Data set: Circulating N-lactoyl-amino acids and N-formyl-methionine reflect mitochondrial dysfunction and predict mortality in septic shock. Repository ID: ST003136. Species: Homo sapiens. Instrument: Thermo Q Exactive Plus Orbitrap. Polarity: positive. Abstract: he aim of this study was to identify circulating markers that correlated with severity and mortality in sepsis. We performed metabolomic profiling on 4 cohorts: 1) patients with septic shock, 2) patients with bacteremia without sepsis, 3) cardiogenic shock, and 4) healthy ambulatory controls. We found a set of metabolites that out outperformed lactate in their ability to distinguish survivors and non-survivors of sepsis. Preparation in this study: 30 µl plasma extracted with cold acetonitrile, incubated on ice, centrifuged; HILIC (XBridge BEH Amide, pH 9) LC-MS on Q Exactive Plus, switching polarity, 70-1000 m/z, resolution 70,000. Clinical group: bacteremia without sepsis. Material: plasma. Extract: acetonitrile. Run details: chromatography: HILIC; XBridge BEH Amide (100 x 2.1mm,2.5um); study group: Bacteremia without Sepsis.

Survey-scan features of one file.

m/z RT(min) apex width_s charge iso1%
87.218 5.82 2.9e5 17 - -
535.476 5.82 2.8e5 7 - -
637.948 5.82 2.6e5 7 - -
104.956 5.84 8.1e5 9 - -
90.977 5.84 7.9e5 32 - -
268.852 5.84 6.0e5 20 - -
143.154 5.84 5.1e5 5 - -
949.485 5.84 5.1e5 9 2 137
704.981 5.84 4.9e5 9 - -
679.516 5.84 4.3e5 14 - -
763.944 5.84 3.8e5 15 - -
597.513 5.84 3.7e5 6 - -
786.986 5.84 2.9e5 13 - -
617.479 5.84 2.3e5 9 - -
104.920 5.84 2.0e5 28 - -
527.991 5.86 8.0e5 10 - -
802.019 5.86 7.9e5 11 2 72
896.002 5.86 7.9e5 11 2 66
268.975 5.86 7.6e5 21 - -
773.500 5.86 6.9e5 13 2 56
989.983 5.86 5.2e5 11 - -
186.982 5.86 4.6e5 16 - -
84.556 5.86 4.5e5 9 - -
518.015 5.86 3.0e5 15 - -
978.508 5.86 2.7e5 8 - -
186.970 5.86 1.9e5 11 - -
350.984 5.88 8.4e5 13 - -
432.974 5.88 7.2e5 26 - -
814.501 5.88 6.6e5 10 - -
867.483 5.88 6.6e5 11 - -
229.155 5.88 5.7e5 5 - -
78.107 5.88 4.9e5 9 - -
845.023 5.88 4.8e5 14 - -
582.995 5.88 4.2e5 15 - -
720.516 5.88 3.7e5 13 - -
187.081 5.88 3.4e5 26 - -
351.030 5.88 3.4e5 16 - -
664.998 5.88 3.2e5 13 - -
966.024 5.88 3.1e5 9 - -
244.954 5.88 3.0e5 31 - -
